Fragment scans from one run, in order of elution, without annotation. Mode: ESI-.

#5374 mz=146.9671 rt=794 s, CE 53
mz = np.array([61.988,68.249,75.917,127.370,142.359])
intensity = np.array([1.000,0.024,0.023,0.023,0.025])

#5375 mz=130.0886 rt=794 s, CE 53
mz = np.array([61.988,88.041,91.988,91.993,130.089])
intensity = np.array([1.000,0.303,0.228,0.281,0.675])

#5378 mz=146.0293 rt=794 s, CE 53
mz = np.array([57.333,83.867,102.057,107.408,107.912])
intensity = np.array([0.497,0.675,1.000,0.693,0.626])

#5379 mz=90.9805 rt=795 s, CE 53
mz = np.array([76.951,87.694])
intensity = np.array([1.000,0.843])

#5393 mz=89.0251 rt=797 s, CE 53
mz = np.array([62.469,68.766,69.725,71.014,72.871,76.567,76.661,85.393,86.402,87.009,89.025])
intensity = np.array([0.013,0.015,0.016,0.022,0.015,0.015,0.014,0.015,0.014,0.015,1.000])

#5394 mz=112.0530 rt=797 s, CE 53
mz = np.array([62.303,67.915,102.261,112.053])
intensity = np.array([0.014,0.016,0.016,1.000])

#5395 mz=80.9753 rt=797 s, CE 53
mz = np.array([53.270,60.268,74.868])
intensity = np.array([0.972,1.000,0.985])

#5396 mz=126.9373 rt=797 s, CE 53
mz = np.array([79.083,82.947,91.987,91.992,112.139])
intensity = np.array([0.152,1.000,0.163,0.345,0.141])

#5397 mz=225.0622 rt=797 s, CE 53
mz = np.array([53.101,64.198,78.430,91.989,91.994,106.433,108.350,112.759,119.727,143.470,168.031])
intensity = np.array([0.338,0.449,0.454,1.000,0.496,0.456,0.436,0.425,0.454,0.447,0.592])

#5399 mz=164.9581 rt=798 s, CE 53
mz = np.array([55.217,57.663,74.098,78.959,89.427,96.971,132.528,133.311,141.378,144.731])
intensity = np.array([0.053,0.058,0.062,1.000,0.055,0.122,0.065,0.064,0.069,0.061])

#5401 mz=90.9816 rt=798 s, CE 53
mz = np.array([50.442,51.517,53.661,54.112,55.222])
intensity = np.array([0.838,0.955,1.000,0.953,0.930])

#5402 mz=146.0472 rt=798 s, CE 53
mz = np.array([60.630,64.916,91.992,99.550])
intensity = np.array([0.682,0.757,1.000,0.774])

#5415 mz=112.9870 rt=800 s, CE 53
mz = np.array([68.996,112.987])
intensity = np.array([1.000,0.022])

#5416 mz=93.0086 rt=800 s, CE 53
mz = np.array([50.980,83.891,93.010])
intensity = np.array([0.482,0.586,1.000])

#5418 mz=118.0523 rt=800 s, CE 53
mz = np.array([71.985,72.009,74.025,109.056,118.052])
intensity = np.array([0.133,0.426,1.000,0.143,0.218])

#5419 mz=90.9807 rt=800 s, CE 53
mz = np.array([56.320])
intensity = np.array([1.000])

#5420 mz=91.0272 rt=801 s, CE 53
mz = np.array([62.080,62.624,63.338,66.715])
intensity = np.array([0.720,1.000,0.705,0.828])

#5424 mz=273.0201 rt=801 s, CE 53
mz = np.array([56.048,60.067,62.983,68.996,91.991,125.956])
intensity = np.array([0.215,0.211,0.216,1.000,0.681,0.276])

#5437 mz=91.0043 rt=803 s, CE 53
mz = np.array([52.471,54.842])
intensity = np.array([1.000,0.967])

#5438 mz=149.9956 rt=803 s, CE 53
mz = np.array([51.676,54.770,72.386,79.642,91.990,116.691])
intensity = np.array([0.546,0.642,0.666,0.784,1.000,0.763])

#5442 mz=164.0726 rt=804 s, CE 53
mz = np.array([56.254,70.596,72.710,74.966,91.991,125.255])
intensity = np.array([0.407,0.487,0.556,0.452,1.000,0.568])

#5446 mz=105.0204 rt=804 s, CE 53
mz = np.array([59.014,74.899,75.009,105.021])
intensity = np.array([1.000,0.330,0.361,0.998])

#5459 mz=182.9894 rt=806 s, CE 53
mz = np.array([68.996,112.987])
intensity = np.array([1.000,0.210])

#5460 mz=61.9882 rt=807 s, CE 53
mz = np.array([61.988])
intensity = np.array([1.000])

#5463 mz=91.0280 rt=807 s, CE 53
mz = np.array([51.060,62.368,69.829])
intensity = np.array([0.788,1.000,0.851])

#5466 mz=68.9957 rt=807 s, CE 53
mz = np.array([51.041,51.176,51.924,52.008,52.469,53.830,54.865,55.617,56.086,56.446,56.579,57.001,57.495,57.739,59.179,60.011,60.133,61.349,62.124,64.116,65.033])
intensity = np.array([0.740,0.814,0.679,0.645,0.807,0.822,0.851,0.842,0.804,0.836,1.000,0.732,0.893,0.921,0.978,0.685,0.999,0.827,0.939,0.847,0.845])

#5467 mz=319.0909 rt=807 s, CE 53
mz = np.array([50.003,61.988,71.027,74.949,88.998,91.988,91.994,145.022,147.106,157.917])
intensity = np.array([0.073,1.000,0.081,0.074,0.072,0.305,0.275,0.090,0.075,0.090])

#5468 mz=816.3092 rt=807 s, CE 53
mz = np.array([78.959,91.992,168.044,242.081,301.767,799.647])
intensity = np.array([1.000,0.138,0.044,0.083,0.020,0.022])

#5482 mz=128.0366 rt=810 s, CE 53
mz = np.array([58.942,68.010,91.991,125.885,128.037])
intensity = np.array([0.085,0.089,0.114,0.088,1.000])

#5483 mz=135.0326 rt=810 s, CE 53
mz = np.array([65.015,66.010,89.025,92.026,97.128,135.033])
intensity = np.array([0.462,0.164,0.138,1.000,0.065,0.527])

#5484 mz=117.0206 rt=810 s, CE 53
mz = np.array([54.998,73.030,91.990,117.020])
intensity = np.array([0.146,1.000,0.297,0.251])

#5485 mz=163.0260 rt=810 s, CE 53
mz = np.array([78.053,87.877,91.992,119.064])
intensity = np.array([0.315,0.335,1.000,0.262])

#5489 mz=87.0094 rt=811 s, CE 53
mz = np.array([53.209,59.512,83.541,83.885,84.732,87.010])
intensity = np.array([0.548,0.539,0.658,0.571,0.699,1.000])

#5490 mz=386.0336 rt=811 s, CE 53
mz = np.array([91.989,235.155,257.709,275.287,327.883])
intensity = np.array([1.000,0.490,0.476,0.476,0.529])

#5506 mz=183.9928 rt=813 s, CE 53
mz = np.array([52.972,68.996,69.999,91.991,179.049])
intensity = np.array([0.142,1.000,0.620,0.198,0.179])

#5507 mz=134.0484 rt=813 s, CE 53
mz = np.array([72.017,105.034,107.037,134.049])
intensity = np.array([0.328,0.200,0.476,1.000])

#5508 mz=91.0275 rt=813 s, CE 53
mz = np.array([62.523,64.637,74.006,80.743])
intensity = np.array([0.814,1.000,0.806,0.952])

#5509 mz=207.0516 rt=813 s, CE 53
mz = np.array([62.049,68.029,91.989,91.994])
intensity = np.array([0.490,0.546,0.872,1.000])

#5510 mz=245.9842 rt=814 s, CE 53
mz = np.array([61.988,91.991,104.578,179.091])
intensity = np.array([1.000,0.075,0.066,0.067])

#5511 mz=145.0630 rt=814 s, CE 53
mz = np.array([53.134,54.389,63.380,65.162,67.349,72.121,91.991,99.002])
intensity = np.array([0.344,0.333,0.380,0.334,0.405,0.353,1.000,0.400])

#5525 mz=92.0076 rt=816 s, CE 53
mz = np.array([54.555,54.660,56.538,64.962,86.719])
intensity = np.array([0.711,0.732,0.668,0.750,1.000])

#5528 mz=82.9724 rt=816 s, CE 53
mz = np.array([59.860,65.419])
intensity = np.array([1.000,0.930])

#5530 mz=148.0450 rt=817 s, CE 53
mz = np.array([58.390,61.772,63.458,65.613,94.900,95.080,103.753])
intensity = np.array([0.707,0.785,0.691,0.733,0.717,0.876,1.000])

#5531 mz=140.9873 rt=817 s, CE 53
mz = np.array([58.083,66.085,67.580,76.879,82.775])
intensity = np.array([0.934,0.801,1.000,0.788,0.833])

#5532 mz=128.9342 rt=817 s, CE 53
mz = np.array([84.944,91.990])
intensity = np.array([1.000,0.459])

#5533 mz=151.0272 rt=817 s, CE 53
mz = np.array([54.729,91.994,107.128])
intensity = np.array([0.620,1.000,0.675])

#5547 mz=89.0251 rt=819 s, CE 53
mz = np.array([50.920,52.953,71.014,89.025])
intensity = np.array([0.014,0.013,0.035,1.000])

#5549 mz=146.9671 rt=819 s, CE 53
mz = np.array([58.959,59.629,61.988,74.520,102.260,125.554,137.626])
intensity = np.array([0.023,0.025,1.000,0.026,0.032,0.027,0.029])

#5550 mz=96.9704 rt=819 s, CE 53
mz = np.array([78.959,79.958,91.987,91.994,96.970])
intensity = np.array([1.000,0.021,0.031,0.054,0.070])

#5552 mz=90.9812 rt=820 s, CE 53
mz = np.array([52.853,69.251,69.978,70.267])
intensity = np.array([0.815,0.974,0.812,1.000])

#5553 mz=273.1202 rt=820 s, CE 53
mz = np.array([53.983,67.067,68.996,69.088,73.041,89.025,127.053,142.129,146.921,157.965])
intensity = np.array([0.211,0.190,1.000,0.201,0.624,0.303,0.311,0.255,0.269,0.224])

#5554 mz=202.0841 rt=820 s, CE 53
mz = np.array([73.041,91.992,96.921,139.982])
intensity = np.array([1.000,0.488,0.385,0.368])

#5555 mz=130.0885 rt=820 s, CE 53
mz = np.array([61.988,79.927,88.041,121.869,130.088])
intensity = np.array([1.000,0.174,0.266,0.214,0.231])

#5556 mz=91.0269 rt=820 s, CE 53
mz = np.array([55.402])
intensity = np.array([1.000])

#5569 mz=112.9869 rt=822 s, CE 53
mz = np.array([68.996,112.987])
intensity = np.array([1.000,0.031])

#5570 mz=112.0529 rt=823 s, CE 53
mz = np.array([52.158,70.164,70.401,96.213,97.638,112.053])
intensity = np.array([0.016,0.018,0.020,0.019,0.022,1.000])

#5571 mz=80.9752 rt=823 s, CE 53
mz = np.array([50.858,54.651,58.347,68.910,73.147,74.405])
intensity = np.array([0.870,0.799,0.877,0.946,0.972,1.000])

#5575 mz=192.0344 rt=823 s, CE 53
mz = np.array([51.790,54.038,65.750,91.990,107.451])
intensity = np.array([0.447,0.582,0.617,1.000,0.536])

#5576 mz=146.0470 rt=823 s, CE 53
mz = np.array([61.840,61.988,70.254,91.990,102.058])
intensity = np.array([0.534,0.885,0.556,1.000,0.710])

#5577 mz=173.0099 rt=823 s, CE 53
mz = np.array([76.048,76.052,87.010,91.990])
intensity = np.array([0.514,0.479,0.534,1.000])

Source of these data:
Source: Mus musculus
MS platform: Thermo Q Exactive Orbitrap
Study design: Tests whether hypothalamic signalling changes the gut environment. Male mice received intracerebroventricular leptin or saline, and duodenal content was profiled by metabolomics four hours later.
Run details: time: 4 h after injection; treatment: intracerebroventricular leptin; dose: 3 µg per mouse; material: duodenum intestinal content; sample source: Intestinal content
Dataset: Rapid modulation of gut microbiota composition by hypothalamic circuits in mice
